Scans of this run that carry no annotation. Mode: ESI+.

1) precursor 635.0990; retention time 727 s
peaks <- data.frame(mz = c(106.950, 158.963, 226.949, 311.313, 327.230, 338.345, 362.928, 401.298, 430.911, 431.916, 432.920, 482.684, 498.899, 534.614, 566.876, 583.943, 631.382, 633.411),
  ab = c(5, 35, 100, 6, 6, 6, 35, 6, 39, 11, 10, 5, 20, 5, 5, 6, 6, 15))

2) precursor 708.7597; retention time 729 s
peaks <- data.frame(mz = c(226.950, 383.137, 439.202, 440.202, 495.263, 496.267, 551.328, 552.330, 553.331, 607.386, 608.390, 663.450, 664.453, 665.458, 702.328, 705.409, 705.445, 706.470),
  ab = c(5, 9, 31, 17, 100, 36, 68, 28, 8, 20, 8, 59, 45, 4, 4, 4, 7, 4))

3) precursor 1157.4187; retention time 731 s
peaks <- data.frame(mz = c(158.963, 199.086, 226.218, 226.948, 329.243, 336.938, 357.154, 362.930, 430.919, 472.912, 489.384, 494.565, 495.562, 496.566, 498.900, 516.890, 557.369, 940.805),
  ab = c(4, 4, 4, 28, 5, 5, 5, 4, 7, 5, 5, 100, 91, 12, 10, 5, 5, 5))

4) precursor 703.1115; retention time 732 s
peaks <- data.frame(mz = c(158.962, 226.950, 227.954, 228.961, 294.936, 362.927, 430.915, 431.921, 432.916, 439.200, 495.264, 498.901, 551.329, 566.888, 567.898, 634.872, 663.454, 701.408),
  ab = c(24, 58, 8, 6, 19, 49, 100, 6, 6, 11, 23, 49, 16, 26, 7, 16, 72, 76))

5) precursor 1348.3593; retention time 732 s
peaks <- data.frame(mz = c(226.952, 362.925, 369.822, 430.911, 527.984, 567.896, 634.876, 664.489, 666.480, 685.434, 686.439, 687.444, 693.267, 703.446, 704.461, 796.793, 906.834, 1346.711),
  ab = c(12, 7, 4, 10, 4, 5, 6, 5, 4, 100, 41, 15, 5, 5, 4, 4, 5, 5))

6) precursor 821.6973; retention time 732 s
peaks <- data.frame(mz = c(156.135, 156.984, 157.083, 163.121, 164.131, 164.163, 226.949, 330.368, 362.931, 397.102, 489.795, 498.891, 558.871, 684.972, 685.438, 686.439, 687.436, 819.715),
  ab = c(14, 7, 11, 18, 8, 10, 44, 9, 9, 8, 7, 14, 8, 9, 100, 44, 10, 11))

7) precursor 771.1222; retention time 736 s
peaks <- data.frame(mz = c(96.966, 108.078, 158.963, 226.950, 227.952, 294.943, 362.923, 366.965, 417.015, 430.911, 445.193, 498.899, 566.891, 606.401, 621.438, 634.881, 702.867, 769.053),
  ab = c(7, 19, 57, 100, 16, 11, 40, 7, 10, 50, 15, 37, 38, 7, 7, 19, 15, 7))

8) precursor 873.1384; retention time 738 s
peaks <- data.frame(mz = c(158.960, 226.948, 352.906, 362.928, 401.933, 420.807, 430.908, 488.862, 494.556, 498.898, 566.886, 567.909, 596.269, 669.455, 702.846, 737.854, 771.868, 830.798),
  ab = c(24, 100, 13, 46, 15, 12, 31, 19, 13, 18, 43, 14, 13, 14, 40, 13, 15, 12))

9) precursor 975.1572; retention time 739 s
peaks <- data.frame(mz = c(158.963, 226.949, 227.956, 228.952, 294.937, 298.992, 362.927, 430.915, 432.923, 498.895, 566.882, 634.866, 702.859, 770.846, 771.846, 838.825, 885.557, 886.559),
  ab = c(16, 100, 12, 11, 22, 8, 43, 43, 9, 21, 14, 22, 44, 26, 9, 30, 12, 9))

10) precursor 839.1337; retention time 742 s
peaks <- data.frame(mz = c(158.963, 226.952, 227.956, 294.935, 362.927, 372.188, 430.915, 498.910, 566.890, 567.892, 568.892, 634.871, 702.867, 703.865, 728.338, 770.857, 836.556, 837.553),
  ab = c(21, 100, 8, 10, 25, 6, 25, 11, 35, 10, 11, 14, 42, 6, 6, 7, 7, 6))

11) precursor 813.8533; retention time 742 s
peaks <- data.frame(mz = c(125.090, 158.964, 226.953, 250.075, 336.928, 362.922, 379.912, 494.010, 498.902, 534.261, 535.271, 536.271, 536.367, 537.278, 540.888, 679.889, 811.514, 811.635),
  ab = c(7, 11, 16, 7, 7, 13, 7, 8, 7, 29, 100, 44, 7, 13, 8, 7, 11, 11))

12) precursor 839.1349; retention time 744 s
peaks <- data.frame(mz = c(158.962, 226.950, 227.950, 294.939, 362.926, 430.913, 431.910, 498.901, 566.891, 566.965, 567.887, 634.878, 702.860, 704.858, 770.849, 797.985, 826.715, 837.552),
  ab = c(26, 100, 7, 12, 16, 24, 6, 14, 34, 8, 6, 20, 25, 6, 12, 5, 5, 6))

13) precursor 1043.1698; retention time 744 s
peaks <- data.frame(mz = c(158.962, 191.179, 224.102, 226.951, 227.238, 324.173, 356.107, 362.927, 364.937, 430.913, 431.924, 498.897, 499.901, 522.606, 634.873, 770.847, 838.832, 906.824),
  ab = c(18, 11, 11, 100, 10, 11, 10, 33, 9, 49, 12, 14, 10, 10, 16, 41, 11, 42))

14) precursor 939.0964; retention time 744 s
peaks <- data.frame(mz = c(158.965, 226.950, 273.185, 277.180, 288.068, 294.936, 362.925, 430.912, 431.919, 466.522, 498.897, 566.896, 634.877, 635.881, 702.872, 736.853, 782.735, 937.531),
  ab = c(12, 100, 9, 20, 9, 12, 39, 18, 10, 11, 18, 18, 15, 12, 26, 10, 10, 18))

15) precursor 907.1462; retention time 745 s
peaks <- data.frame(mz = c(158.962, 226.950, 227.953, 294.934, 362.925, 430.913, 498.896, 500.918, 553.208, 566.884, 634.876, 702.862, 770.853, 771.858, 838.837, 903.564, 904.570, 905.564),
  ab = c(14, 100, 7, 18, 38, 34, 13, 6, 7, 25, 45, 23, 41, 10, 13, 16, 19, 11))

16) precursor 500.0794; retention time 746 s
peaks <- data.frame(mz = c(90.980, 156.947, 158.964, 159.965, 162.941, 184.886, 226.950, 227.952, 252.870, 298.972, 299.007, 362.926, 362.970, 430.915, 496.564, 496.831, 497.571, 498.571),
  ab = c(6, 5, 15, 6, 6, 7, 100, 8, 5, 5, 7, 21, 6, 8, 20, 6, 9, 9))

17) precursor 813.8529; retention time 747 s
peaks <- data.frame(mz = c(146.115, 147.130, 158.957, 226.949, 295.069, 371.181, 406.170, 430.911, 475.230, 534.259, 534.346, 535.264, 536.269, 537.272, 588.389, 608.868, 643.108, 725.337),
  ab = c(19, 9, 13, 23, 10, 12, 9, 9, 8, 35, 9, 100, 15, 16, 9, 18, 10, 9))

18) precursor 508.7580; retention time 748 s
peaks <- data.frame(mz = c(140.842, 158.961, 226.952, 232.131, 243.948, 260.116, 270.315, 286.296, 306.895, 362.924, 371.162, 374.916, 388.848, 439.149, 453.791, 493.946, 494.733, 506.560),
  ab = c(36, 31, 84, 41, 32, 34, 32, 31, 33, 42, 48, 32, 30, 100, 69, 35, 34, 89))

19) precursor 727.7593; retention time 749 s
peaks <- data.frame(mz = c(158.960, 226.949, 252.877, 317.896, 353.093, 362.930, 388.851, 453.160, 473.158, 540.885, 661.785, 685.433, 686.435, 687.436, 725.072),
  ab = c(5, 10, 4, 3, 3, 3, 6, 3, 4, 4, 3, 100, 64, 15, 4))

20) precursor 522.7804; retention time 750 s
peaks <- data.frame(mz = c(90.976, 159.962, 219.242, 226.948, 270.313, 270.697, 317.895, 320.859, 330.833, 373.189, 430.912, 453.157, 462.883, 480.508, 481.508, 514.809, 520.576, 521.271),
  ab = c(15, 14, 18, 32, 55, 14, 17, 17, 22, 19, 25, 20, 18, 100, 18, 17, 48, 20))

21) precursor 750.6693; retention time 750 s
peaks <- data.frame(mz = c(158.963, 226.948, 294.939, 341.137, 362.930, 395.129, 422.885, 474.974, 592.898, 639.288, 659.347, 685.433, 709.381, 710.384, 711.378, 712.381, 737.920, 748.604),
  ab = c(7, 11, 8, 7, 8, 7, 8, 8, 7, 8, 8, 9, 100, 47, 53, 22, 7, 11))

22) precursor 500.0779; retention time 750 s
peaks <- data.frame(mz = c(90.974, 90.989, 158.963, 226.826, 226.951, 255.286, 276.830, 294.937, 320.862, 362.924, 430.917, 468.293, 496.568, 497.291, 497.573),
  ab = c(4, 4, 15, 4, 100, 3, 3, 6, 3, 17, 6, 3, 9, 4, 13))

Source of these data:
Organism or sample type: Cyanobacteria
MS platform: maXis
Study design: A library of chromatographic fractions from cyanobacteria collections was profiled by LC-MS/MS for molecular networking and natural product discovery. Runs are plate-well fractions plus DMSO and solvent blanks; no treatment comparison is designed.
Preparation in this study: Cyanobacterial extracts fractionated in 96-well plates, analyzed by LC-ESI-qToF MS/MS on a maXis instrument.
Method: LC-ESI-qToF MS/MS, maXis
Study: Cyanobacteria
Repository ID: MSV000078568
